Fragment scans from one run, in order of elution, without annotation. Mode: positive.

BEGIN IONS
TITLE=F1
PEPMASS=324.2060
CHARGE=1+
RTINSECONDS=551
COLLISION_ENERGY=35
269.1102 100
268.1371 63
307.1108 4
213.1194 4
212.0726 2
280.1032 2
266.8157 1
END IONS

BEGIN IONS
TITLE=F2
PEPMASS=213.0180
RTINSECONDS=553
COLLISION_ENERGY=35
166.8193 100
195.0025 96
171.9154 32
166.1808 22
192.1898 14
153.9542 13
170.9184 13
177.1429 11
88.0524 9
169.0375 7
153.0237 6
200.7845 5
180.9026 4
178.0267 4
149.1896 4
111.1319 4
196.0678 4
95.1046 3
131.1230 3
155.0125 3
97.0346 3
113.0200 3
128.0184 2
135.0128 2
193.0368 2
143.0337 2
139.0445 2
109.1205 2
159.0197 2
126.1053 2
151.0095 2
81.0572 1
106.1377 1
84.9960 1
93.9128 1
END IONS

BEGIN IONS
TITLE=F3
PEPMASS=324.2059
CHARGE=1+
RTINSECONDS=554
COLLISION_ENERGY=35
268.1599 100
212.0336 4
279.0622 2
END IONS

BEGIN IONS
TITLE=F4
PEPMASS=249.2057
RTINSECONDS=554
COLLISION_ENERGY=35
173.0363 100
114.8460 35
231.1447 18
116.9329 13
202.9978 10
174.9172 10
189.0300 7
207.9781 7
100.9500 6
221.0037 5
191.2256 4
225.9609 2
158.9930 2
193.0931 2
123.0524 2
205.0336 1
207.0875 1
236.8812 1
135.0560 1
234.0669 1
END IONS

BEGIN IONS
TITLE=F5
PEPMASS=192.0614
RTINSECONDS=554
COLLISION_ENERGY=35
163.9186 100
173.9515 99
118.9593 78
145.9910 52
151.0111 48
156.0962 31
147.9350 31
134.9760 18
133.0273 14
146.9301 13
150.0042 12
136.0686 12
175.0263 10
126.1011 10
132.0276 8
108.0336 8
121.0000 8
162.9895 7
83.9052 7
162.0694 6
88.0488 5
148.9978 5
71.8960 5
109.0400 4
END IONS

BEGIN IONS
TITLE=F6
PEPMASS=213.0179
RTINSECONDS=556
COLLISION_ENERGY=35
166.8452 100
195.1174 34
172.0285 17
184.8459 9
177.1418 7
153.0656 7
200.9624 6
191.9072 6
182.9829 6
154.9747 5
87.9529 5
149.0226 4
154.0172 3
95.0783 2
196.0456 2
131.1256 2
138.9852 2
126.9752 2
99.0669 1
139.9146 1
181.2042 1
135.1214 1
END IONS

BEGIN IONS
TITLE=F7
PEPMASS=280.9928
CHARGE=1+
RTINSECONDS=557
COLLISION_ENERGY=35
239.9311 100
263.1976 51
265.0792 37
234.9504 17
237.2289 10
260.2800 9
165.0943 7
238.0049 7
272.0417 7
245.1123 5
223.0857 5
203.2049 5
278.3498 4
205.1533 4
261.3221 4
132.8514 4
273.1224 3
225.1374 3
193.1821 3
153.0139 3
224.1776 3
128.0927 3
248.9911 3
268.9380 3
210.8925 3
97.1140 2
118.9769 2
182.9409 2
138.1754 2
149.0552 2
226.9682 2
81.0281 2
119.9697 2
191.0495 2
137.1198 2
222.0514 2
END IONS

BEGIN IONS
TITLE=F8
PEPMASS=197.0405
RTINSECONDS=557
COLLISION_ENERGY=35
179.0982 100
104.8552 33
161.0795 23
168.9191 23
135.1517 21
118.9827 14
156.0720 12
153.0745 11
187.9517 10
168.1066 10
123.0218 7
136.9578 7
139.0921 6
141.0594 6
139.9411 6
127.0181 5
137.9939 4
124.8809 4
179.9146 3
108.9851 3
96.9121 3
119.9331 3
83.0374 3
173.0722 3
164.1480 2
98.9928 2
85.0912 2
112.9043 2
108.1027 2
124.0548 2
120.9158 2
94.8800 2
133.1304 1
END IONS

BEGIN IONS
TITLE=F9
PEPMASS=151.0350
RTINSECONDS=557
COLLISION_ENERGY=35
109.8455 100
127.8612 4
END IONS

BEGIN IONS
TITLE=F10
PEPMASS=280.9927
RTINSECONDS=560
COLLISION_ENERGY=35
239.8990 100
265.0431 13
263.2032 12
235.0987 9
252.9355 4
251.0030 3
216.9922 3
260.1052 3
108.9571 3
165.0470 2
123.0695 2
234.2214 2
277.8915 2
151.1572 2
207.0433 2
167.9822 2
237.1368 2
150.1025 2
128.1270 2
238.0563 2
181.1094 2
273.3206 2
179.8074 1
253.9962 1
148.9039 1
262.2864 1
220.0647 1
261.1997 1
END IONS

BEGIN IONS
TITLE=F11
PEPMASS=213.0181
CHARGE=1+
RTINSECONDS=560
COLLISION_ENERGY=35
166.8379 100
195.0498 47
171.8763 38
168.9427 13
154.8860 10
184.8831 10
177.1722 8
192.2416 7
182.9632 7
148.8174 6
153.9803 6
170.9703 5
180.9008 5
151.1289 4
153.0361 4
88.0142 4
157.0083 3
184.0645 3
125.1387 3
145.0177 3
130.1011 2
169.9728 2
195.9853 2
204.0339 2
142.0828 2
164.1748 1
185.8449 1
189.8899 1
178.1140 1
114.9159 1
179.9521 1
END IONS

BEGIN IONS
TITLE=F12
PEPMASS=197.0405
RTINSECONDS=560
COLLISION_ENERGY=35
179.1008 100
150.9910 60
104.8974 55
153.1236 45
135.0068 45
168.9926 41
119.0183 23
155.8487 22
175.1989 18
168.0708 12
126.9352 12
176.2157 11
139.0852 9
154.0224 9
124.8961 7
137.8718 7
93.0089 6
173.0123 6
151.8775 6
188.1500 5
84.9452 5
141.1052 5
174.1850 4
180.1403 4
176.8840 4
81.0779 3
108.9708 3
133.0942 3
109.8419 3
96.9971 2
END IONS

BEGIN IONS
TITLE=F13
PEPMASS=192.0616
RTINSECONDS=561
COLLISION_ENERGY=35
170.9949 100
180.0000 49
164.0340 32
173.9908 25
146.8861 23
151.0462 20
146.0053 16
173.0925 13
156.0420 11
148.1592 10
162.0899 10
188.7753 7
119.1342 5
123.8778 5
132.9190 5
143.0815 4
165.0903 4
125.0171 4
104.9367 3
120.9009 3
121.9585 2
132.0696 2
133.9864 2
END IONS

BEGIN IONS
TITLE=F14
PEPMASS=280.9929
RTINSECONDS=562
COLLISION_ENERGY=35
239.8751 100
265.1190 35
239.2115 15
253.0138 13
237.0283 13
165.0635 11
205.0092 8
245.1873 6
263.1354 6
235.2413 6
141.1604 5
252.0763 5
196.9614 5
262.1878 4
207.9815 4
230.9687 4
250.8286 4
127.9579 3
179.2019 3
169.0618 3
221.1016 3
260.9830 3
249.0125 3
196.2180 2
194.1689 2
235.9779 2
166.1815 2
276.0081 2
199.0564 2
117.0544 2
211.0851 1
218.1268 1
170.9725 1
146.8197 1
227.2577 1
214.1088 1
END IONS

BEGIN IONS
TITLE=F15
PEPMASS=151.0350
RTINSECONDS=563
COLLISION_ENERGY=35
109.9227 100
127.8876 5
END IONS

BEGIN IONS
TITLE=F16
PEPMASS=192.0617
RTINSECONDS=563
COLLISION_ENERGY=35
170.9885 100
156.0468 61
119.0583 48
173.1521 47
148.0042 38
163.0484 38
174.0585 37
83.9801 24
164.0875 18
145.1308 17
132.1682 16
120.8328 16
134.9776 11
85.0003 8
133.8550 6
END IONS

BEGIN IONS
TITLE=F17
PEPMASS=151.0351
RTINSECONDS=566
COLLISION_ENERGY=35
109.8495 100
127.8886 5
END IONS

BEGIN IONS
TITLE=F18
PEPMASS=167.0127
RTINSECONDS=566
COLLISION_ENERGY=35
125.8309 100
END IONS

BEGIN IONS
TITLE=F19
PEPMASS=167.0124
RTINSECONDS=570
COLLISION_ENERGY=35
125.9450 100
143.7016 1
END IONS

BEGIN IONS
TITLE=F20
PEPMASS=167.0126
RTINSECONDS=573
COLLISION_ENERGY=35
125.8994 100
143.7697 1
146.5440 1
END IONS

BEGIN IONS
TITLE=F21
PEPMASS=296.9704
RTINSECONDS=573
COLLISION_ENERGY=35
182.9504 100
200.8781 12
251.1206 8
256.0784 3
269.0552 2
268.2943 2
266.9475 2
279.1601 1
239.0973 1
END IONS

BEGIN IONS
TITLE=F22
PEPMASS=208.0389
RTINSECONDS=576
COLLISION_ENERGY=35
166.9877 100
186.9991 38
190.0252 24
131.0594 16
184.9163 16
164.1466 15
161.9712 15
150.8791 12
195.8296 10
198.8065 6
180.1916 6
131.9042 5
178.1271 5
152.1558 5
176.0234 4
149.0756 4
120.9983 3
137.9874 3
148.1126 3
202.2222 2
181.9178 2
147.1075 2
146.1793 2
140.1686 2
134.1653 2
137.1484 2
178.9350 2
134.9060 2
122.8655 2
113.0155 1
158.9774 1
105.0407 1
88.9195 1
144.1787 1
136.1682 1
END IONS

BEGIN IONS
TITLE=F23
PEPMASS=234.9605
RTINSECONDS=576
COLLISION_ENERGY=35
217.1645 100
188.9287 54
179.0054 25
188.0279 19
121.9955 17
193.0720 14
205.1939 11
130.0405 9
147.0062 9
198.1855 9
105.0858 8
216.1247 7
88.1225 7
190.9226 7
192.1415 6
203.0002 6
162.1404 4
123.1196 4
175.1335 4
199.1746 4
163.1450 2
100.1284 2
159.0410 2
136.1368 2
92.9017 2
211.0759 2
85.0935 2
134.9624 2
143.9810 2
176.0580 1
95.1253 1
225.1658 1
END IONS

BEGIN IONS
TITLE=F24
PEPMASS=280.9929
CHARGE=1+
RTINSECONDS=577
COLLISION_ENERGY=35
241.9317 100
237.1284 14
259.8565 8
180.2016 7
265.1899 5
255.0257 4
236.1689 3
238.8806 3
209.1245 2
258.9506 2
227.2152 2
95.0126 2
266.1309 2
195.0899 2
167.9071 2
135.1143 2
262.3082 2
132.9951 2
149.1252 1
247.0740 1
267.0673 1
181.1624 1
253.8166 1
166.0958 1
121.1380 1
156.0399 1
226.0016 1
163.2079 1
211.1215 1
170.9136 1
192.0258 1
106.8700 1
END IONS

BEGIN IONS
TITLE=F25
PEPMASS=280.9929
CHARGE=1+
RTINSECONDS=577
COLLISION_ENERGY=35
240.9515 100
236.1131 83
222.9563 30
180.1950 24
253.9919 22
265.0513 16
263.0769 10
237.9559 10
259.0258 9
263.8989 9
270.2631 8
198.8025 6
267.1320 5
165.9968 5
164.8781 5
151.1572 4
224.0794 4
237.1448 3
271.0526 3
173.9488 3
107.0402 3
272.8845 3
256.7451 3
254.9738 3
148.9118 3
226.2409 3
140.1285 3
83.1101 2
168.0114 2
167.0963 2
232.9931 2
88.0156 2
153.9708 2
220.0174 2
239.1019 2
147.0240 2
END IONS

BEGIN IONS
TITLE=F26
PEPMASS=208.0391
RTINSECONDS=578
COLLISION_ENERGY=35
166.8688 100
184.9787 25
161.8958 16
187.0858 14
164.0588 13
190.1792 12
123.1308 10
130.9773 10
199.2424 10
151.8453 9
151.0385 6
180.0674 6
195.8620 5
191.1117 4
133.1465 4
191.8599 4
137.9727 4
204.7950 3
177.0271 3
132.1656 2
172.9103 2
140.9679 2
147.1069 1
133.9998 1
177.9050 1
136.9178 1
END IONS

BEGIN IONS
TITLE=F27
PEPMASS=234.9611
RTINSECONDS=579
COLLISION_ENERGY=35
216.9601 100
188.9918 62
179.0662 27
122.0852 17
191.1109 11
104.9626 9
206.8205 8
188.0335 8
129.9785 5
175.0411 5
205.8911 5
171.1098 4
224.9728 3
135.9139 3
192.0077 2
88.0212 2
204.9682 2
154.9774 2
153.0125 2
123.0407 2
159.1732 2
162.9949 2
187.0836 1
102.1073 1
193.2100 1
177.0087 1
END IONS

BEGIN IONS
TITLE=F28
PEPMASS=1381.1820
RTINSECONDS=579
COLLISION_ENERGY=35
1022.4167 100
END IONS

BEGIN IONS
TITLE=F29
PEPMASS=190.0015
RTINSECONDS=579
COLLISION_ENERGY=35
129.8825 100
147.0897 52
128.9341 50
168.9652 48
147.9506 38
170.9196 34
131.1286 29
161.1106 27
134.1443 22
133.1509 20
156.9654 12
143.0729 11
175.9813 10
172.0256 10
100.8998 9
149.0322 8
154.9913 8
137.9745 7
89.0335 6
144.1311 6
161.8638 5
111.0606 5
103.9931 5
170.0618 4
184.7796 4
160.1629 4
141.9456 3
117.9206 3
END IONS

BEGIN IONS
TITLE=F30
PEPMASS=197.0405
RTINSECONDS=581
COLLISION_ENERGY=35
153.0344 100
179.1052 65
155.8872 43
150.9800 33
169.0707 28
167.2179 14
173.9198 12
193.8994 9
182.9045 9
154.9016 8
84.9202 8
112.9351 6
125.0456 5
139.0000 4
104.8624 3
134.9183 2
170.9265 2
118.9559 2
END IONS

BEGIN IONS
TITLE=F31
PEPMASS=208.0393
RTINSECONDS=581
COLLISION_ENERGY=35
166.9636 100
187.0669 30
161.9977 18
164.0390 18
190.0271 17
150.8386 12
185.1199 9
131.1691 8
195.9178 6
137.9691 5
133.0990 4
199.2426 4
180.1049 4
145.1842 4
178.2247 4
137.0364 3
152.0374 3
139.9620 3
88.8841 2
136.1115 2
100.9969 2
149.0452 2
122.1069 2
112.9953 2
108.1435 2
176.0308 1
174.1649 1
193.2393 1
164.9864 1
END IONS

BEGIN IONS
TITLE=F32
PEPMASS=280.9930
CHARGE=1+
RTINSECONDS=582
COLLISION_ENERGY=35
240.9192 100
236.1040 45
180.2293 41
254.0424 32
223.0955 30
237.9194 24
265.1476 15
236.9865 11
270.0077 11
252.9345 11
235.0833 10
165.1489 8
170.9981 8
198.9866 7
184.0700 6
266.0940 6
247.2295 5
108.9938 5
223.9263 5
200.2429 4
168.1944 4
166.0016 4
184.8970 4
149.0039 3
161.1836 3
194.0993 3
189.1792 2
175.1118 2
224.8987 2
254.9882 2
96.9083 2
195.1433 2
182.9339 2
226.0108 1
151.9175 1
170.0022 1
END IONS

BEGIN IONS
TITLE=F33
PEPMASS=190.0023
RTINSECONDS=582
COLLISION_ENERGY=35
130.0069 100
161.0366 50
142.9405 45
149.1027 42
169.0270 42
128.8689 33
172.0640 28
131.0678 26
144.0738 22
133.0980 21
171.0636 19
178.1275 15
159.9733 14
162.9794 12
115.0015 9
101.0640 8
181.1637 8
139.9846 8
167.0315 7
146.1167 6
175.0064 6
166.1869 6
85.0712 5
157.1345 5
93.0370 4
148.0726 4
134.1312 3
59.9391 3
END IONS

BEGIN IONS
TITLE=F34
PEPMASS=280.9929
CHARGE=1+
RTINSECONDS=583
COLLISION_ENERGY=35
239.8759 100
265.0928 63
263.2974 37
237.1590 32
253.0575 27
211.1886 18
235.0052 17
225.1010 14
234.2779 13
262.2493 13
223.1198 11
182.9914 11
270.9456 10
252.0666 9
271.9450 9
161.0086 8
193.2455 8
127.9889 8
156.1475 7
153.0918 6
117.0326 6
260.2806 6
250.0823 6
254.0144 5
146.0907 5
244.1502 5
165.9926 5
171.1236 4
250.8523 4
232.9636 4
236.0197 4
222.1042 4
248.9868 4
197.2202 3
245.1005 3
209.2484 3
END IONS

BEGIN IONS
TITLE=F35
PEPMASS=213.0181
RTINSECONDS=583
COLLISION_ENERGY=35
166.8998 100
194.9627 76
183.0081 51
169.0428 32
149.0365 29
192.0859 23
185.0392 20
172.0256 17
170.8899 14
164.9963 9
152.1818 8
200.8842 7
181.1355 6
169.8645 6
153.1864 5
154.8772 5
151.1288 5
200.1533 4
164.0670 4
167.9661 4
141.1312 4
97.9347 4
153.9223 4
142.9278 3
144.8224 3
206.9763 3
120.9951 3
186.9534 3
69.0419 2
172.7952 1
END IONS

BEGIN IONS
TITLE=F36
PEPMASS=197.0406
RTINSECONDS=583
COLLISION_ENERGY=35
153.0162 100
150.9720 37
84.8824 37
179.0919 34
176.2244 32
185.0451 30
169.0196 24
175.0312 21
155.9166 19
155.1757 12
105.0123 11
123.0494 10
151.9348 6
185.9042 6
127.1642 5
90.9728 5
137.0567 3
182.0581 3
124.9343 2
93.0967 2
END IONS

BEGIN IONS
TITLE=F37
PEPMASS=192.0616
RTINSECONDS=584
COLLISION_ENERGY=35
170.9891 100
155.8435 59
132.9608 40
173.9515 31
179.0163 27
151.0299 25
145.0682 20
148.0404 20
163.9985 20
180.0128 16
147.0909 16
121.1040 14
108.9216 14
161.9648 13
125.9895 12
128.1375 12
84.1055 10
97.0177 10
149.8939 9
172.9861 8
188.8171 8
176.1787 6
183.1049 6
98.0092 5
END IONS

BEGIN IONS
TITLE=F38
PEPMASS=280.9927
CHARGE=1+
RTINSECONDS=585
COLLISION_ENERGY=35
265.1218 100
235.0698 66
252.9935 51
236.9745 34
240.0227 28
236.0591 18
278.3194 15
165.1947 13
263.1506 13
154.0040 12
273.0726 11
127.9941 10
262.1931 9
199.2017 8
255.2137 8
90.9856 7
249.1319 7
271.1120 6
182.1837 6
224.2617 5
179.0094 5
183.0992 5
221.0176 5
231.0135 5
181.0762 4
266.2147 4
137.0273 4
233.2042 3
222.9874 3
207.9325 3
165.8553 3
251.0468 3
271.7358 3
207.1508 3
218.2765 3
228.9540 3
END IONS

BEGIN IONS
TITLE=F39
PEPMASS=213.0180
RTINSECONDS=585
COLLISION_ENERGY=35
167.0003 100
195.0988 99
168.9906 45
148.8741 45
182.9846 42
185.0561 41
191.9436 30
170.8522 21
203.8197 19
200.9893 17
169.9218 17
154.8418 16
171.8810 14
138.9054 9
153.0269 9
194.0142 8
184.0790 6
128.9080 6
164.8784 6
186.0347 4
141.1079 4
202.9689 3
177.1403 3
172.8855 3
83.9266 2
188.9232 2
81.9431 2
124.0253 2
142.9124 2
125.0153 1
88.1092 1
END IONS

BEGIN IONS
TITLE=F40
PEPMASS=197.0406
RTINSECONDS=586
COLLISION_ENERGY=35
152.9699 100
179.1051 81
168.9845 60
150.9923 55
185.1238 40
155.9907 27
155.0319 16
177.0649 14
84.9358 13
70.9178 12
104.9542 9
174.1810 8
166.8625 7
110.9661 6
68.9624 6
93.0772 6
134.9900 5
130.8288 5
138.9522 5
133.1750 5
82.9497 4
153.9941 3
162.9098 3
END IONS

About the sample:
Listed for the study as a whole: Petroselinum crispum, blank sample
MS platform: LTQ-FT (Thermo Fisher Scientific)
This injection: organism: Petroselinum crispum; tissue: shoot; treatment: greenhouse grown, 34S labeled; cultivar: Paramount
Title: LC-MS analysis of parsley
